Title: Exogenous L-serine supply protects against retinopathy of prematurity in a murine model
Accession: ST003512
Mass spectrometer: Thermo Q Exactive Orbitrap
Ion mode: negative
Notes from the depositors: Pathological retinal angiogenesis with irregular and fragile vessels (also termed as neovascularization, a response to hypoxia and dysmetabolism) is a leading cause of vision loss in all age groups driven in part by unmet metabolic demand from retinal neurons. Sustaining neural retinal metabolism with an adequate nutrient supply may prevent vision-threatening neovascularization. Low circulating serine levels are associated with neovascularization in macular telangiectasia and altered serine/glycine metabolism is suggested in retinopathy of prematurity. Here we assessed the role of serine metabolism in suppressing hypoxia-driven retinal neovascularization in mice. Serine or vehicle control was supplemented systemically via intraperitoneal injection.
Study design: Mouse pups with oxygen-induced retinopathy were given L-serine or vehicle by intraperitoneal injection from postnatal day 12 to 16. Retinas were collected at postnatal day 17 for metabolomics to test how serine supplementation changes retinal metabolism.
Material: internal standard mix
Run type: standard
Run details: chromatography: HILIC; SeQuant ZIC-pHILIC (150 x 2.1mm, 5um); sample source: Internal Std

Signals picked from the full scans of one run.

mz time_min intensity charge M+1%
118.0397 13.45 3.7e4 - -
183.9986 13.50 5.0e4 - -
195.0496 13.52 6.2e4 - -
114.9349 13.55 2.2e5 1 2
611.1437 13.64 2.1e5 1 27
305.0676 13.64 5.2e4 - -
111.0074 13.66 1.4e5 1 5
191.0184 13.69 1.7e6 1 6
194.9384 13.78 5.0e4 - -
442.0159 13.82 4.6e4 1 10
328.0451 14.07 1.3e5 1 17
156.9427 14.17 4.3e4 - -
109.0394 14.70 9.9e4 1 4
156.9427 14.74 4.3e4 - -
131.0349 14.76 5.4e4 1 7
230.5285 14.79 4.1e4 - -
240.8695 14.86 4.1e4 - -
112.9359 14.95 4.4e5 - -
145.0506 14.99 3.9e4 - -
116.9271 15.13 6.3e5 - -
194.9045 15.13 5.4e5 - -
126.9036 15.13 7.8e4 - -
272.8821 15.13 4.3e4 - -
195.9045 15.16 6.3e4 1 10
117.9273 15.16 4.8e4 1 9
237.9065 15.20 3.8e4 - -
194.8673 15.34 1.2e5 - -
166.0529 15.62 4.1e4 1 10
320.0612 15.64 1.0e6 1 10
302.0507 15.64 5.4e5 - -
240.0502 15.64 1.5e5 1 11
342.0431 15.64 1.3e5 1 13
110.0234 15.64 5.8e4 - -
155.9455 16.10 1.2e5 - -
194.8673 16.10 1.1e5 - -
134.9717 16.19 4.6e4 - -
166.9824 16.28 2.6e5 - -
233.9230 16.33 6.1e4 - -
172.9565 16.40 2.6e6 - -
154.9459 16.40 1.4e6 - -
232.9235 16.40 4.4e5 - -
196.9930 16.40 2.9e5 1 3
173.9561 16.40 2.3e5 - -
114.9349 16.40 2.3e5 - -
174.9534 16.40 1.6e5 - -
194.8673 16.40 1.1e5 1 3
310.9009 16.40 8.8e4 - -
234.9202 16.40 3.8e4 - -
194.9385 16.44 1.1e5 - -
292.8904 16.47 1.3e5 - -
156.9427 16.47 6.7e4 - -
312.8899 16.56 8.5e4 - -
111.0074 16.58 4.2e4 - -
339.1987 16.60 5.0e5 - -
297.1519 16.60 3.1e5 - -
279.8460 16.60 5.1e4 - -
394.8452 16.63 4.7e5 1 9
376.8347 16.63 2.8e5 1 9
478.7896 16.63 1.9e5 - -
317.8674 16.63 7.0e4 - -
522.7535 16.63 4.9e4 - -
472.8225 16.63 4.8e4 1 21
238.8905 16.65 1.8e7 1 0
316.8679 16.65 1.5e6 - -
158.9240 16.65 6.7e5 - -
298.8574 16.65 3.9e5 - -
78.9578 16.65 2.8e5 - -
118.9409 16.65 2.4e5 - -
174.9361 16.65 1.3e5 - -
500.7717 16.65 9.1e4 - -
257.8640 16.65 8.1e4 - -
260.8726 16.67 7.2e5 - -
191.0184 16.67 5.3e5 1 7
268.8551 16.67 8.5e4 - -
271.8635 16.67 4.5e4 - -
318.8648 16.67 4.2e4 - -
311.1676 16.69 7.8e5 1 18
325.1832 16.69 7.1e5 1 18
282.8545 16.69 1.3e5 - -
276.8464 16.69 1.1e5 - -
135.9437 16.69 1.1e5 - -
340.2021 16.69 9.8e4 - -
298.8284 16.69 5.9e4 - -
276.8378 16.69 4.9e4 - -
298.1552 16.69 4.9e4 - -
137.9392 16.69 4.0e4 - -
107.0350 16.71 1.5e5 - -
238.8250 16.71 6.8e4 - -
145.0507 16.71 4.2e4 - -
78.9578 16.74 2.6e5 - -
174.9456 16.78 6.0e5 - -
485.1328 16.78 4.7e4 - -
96.9588 16.80 1.0e6 - -
252.9137 16.80 6.6e4 - -
238.9583 16.80 5.5e4 - -
98.9546 16.80 4.0e4 - -
312.8899 16.83 9.2e4 - -
234.9126 16.85 3.0e5 - -
252.9231 16.85 2.6e5 - -
336.8972 16.85 5.3e4 1 23
330.9005 16.85 5.0e4 1 22
107.0350 16.92 1.1e5 - -
499.1485 16.92 3.9e4 - -
194.8673 17.06 1.1e5 - -
78.9578 17.26 8.0e4 - -
96.9683 17.33 8.8e4 - -
107.0350 17.61 1.5e5 1 3
109.0394 17.61 5.2e4 - -
106.0397 17.63 4.3e5 1 4
194.8673 17.68 1.1e5 - -
178.9824 17.86 4.0e4 - -
329.0291 18.09 6.0e4 1 20
194.8673 18.39 1.1e5 - -
156.9427 18.39 7.2e4 - -
318.8569 18.78 6.2e4 - -
194.8673 18.87 1.1e5 - -
194.8673 18.96 1.1e5 - -
238.8906 19.14 1.2e5 - -
156.9427 19.14 7.9e4 - -
194.8673 19.19 1.1e5 - -
96.9683 19.23 6.1e4 - -
155.9455 19.28 1.4e5 - -
120.0152 19.42 4.9e4 - -
96.9683 19.63 6.0e4 - -
134.9717 19.63 5.1e4 - -
174.9534 19.65 1.8e5 - -
238.8906 19.69 9.9e4 - -
94.9963 19.72 3.9e4 - -
233.9230 19.81 7.7e4 - -
203.8331 19.81 4.1e4 - -
94.9958 19.85 3.8e4 - -
256.9600 19.88 4.2e4 - -
194.9385 19.92 1.3e5 - -
292.8904 19.99 1.7e5 - -
134.9717 20.20 5.1e4 - -
172.9565 20.29 3.2e6 - -
310.9009 20.29 1.1e5 - -
234.9203 20.29 4.8e4 - -
232.9235 20.31 5.4e5 - -
196.9930 20.31 3.4e5 - -
194.8673 20.31 1.1e5 - -
154.9460 20.38 1.7e6 - -
173.9561 20.40 3.0e5 - -
166.9824 20.49 3.6e5 - -
131.0812 20.49 5.2e4 - -
114.9349 20.68 1.8e5 - -
94.9961 20.75 3.8e4 - -
107.0350 20.86 7.7e4 - -
114.9349 21.05 1.8e5 1 2
114.9349 21.23 1.9e5 - -
222.9137 21.28 3.9e4 - -
114.9349 21.46 1.6e5 - -
162.9587 21.46 1.5e5 - -
188.9380 21.46 8.0e4 - -
134.9717 21.46 4.2e4 - -
294.9025 21.51 4.1e4 - -
228.9307 21.60 1.1e5 1 4
114.9349 21.74 1.7e5 - -
236.8600 21.83 4.3e4 - -
342.8244 21.85 4.2e4 - -
160.9480 21.87 2.4e5 1 3
326.8504 21.87 7.2e4 - -
95.9844 21.94 1.4e5 - -
116.9582 21.97 6.7e5 1 1
72.9685 21.97 8.3e4 - -
310.8765 22.01 1.2e5 - -
204.9120 22.04 6.1e5 1 2
228.9307 22.04 3.6e5 1 2
178.9327 22.04 2.7e5 - -
182.9300 22.04 2.2e5 - -
140.9767 22.04 1.5e5 - -
294.9025 22.04 7.5e4 - -
268.9234 22.04 6.3e4 - -
162.9586 22.06 9.0e5 1 1
100.9843 22.06 7.3e5 1 1
122.9662 22.06 6.4e5 1 1
188.9380 22.06 4.8e5 1 2
166.9560 22.06 2.5e5 - -
220.8860 22.06 1.6e5 - -
184.9666 22.06 1.5e5 1 2
138.9401 22.08 3.1e5 - -
244.9047 22.08 2.9e5 1 2
144.9741 22.08 1.6e5 - -
260.8787 22.08 8.2e4 - -
400.8667 22.08 4.4e4 - -
416.8408 22.11 8.6e4 1 7
350.8690 22.11 8.5e4 - -
334.8951 22.11 6.3e4 1 5
139.9742 22.13 3.9e4 - -
432.8147 22.22 5.3e4 1 11
366.8429 22.24 4.8e4 - -
185.0894 22.40 3.8e4 - -
145.0969 22.45 8.1e5 1 5
153.1111 22.50 9.2e4 - -
155.9455 22.57 4.2e4 - -
131.0812 22.66 8.5e4 - -
173.1030 22.70 3.6e5 1 6
183.1113 22.70 1.9e5 - -
188.9380 22.70 3.7e4 - -
194.9385 23.28 5.5e4 - -
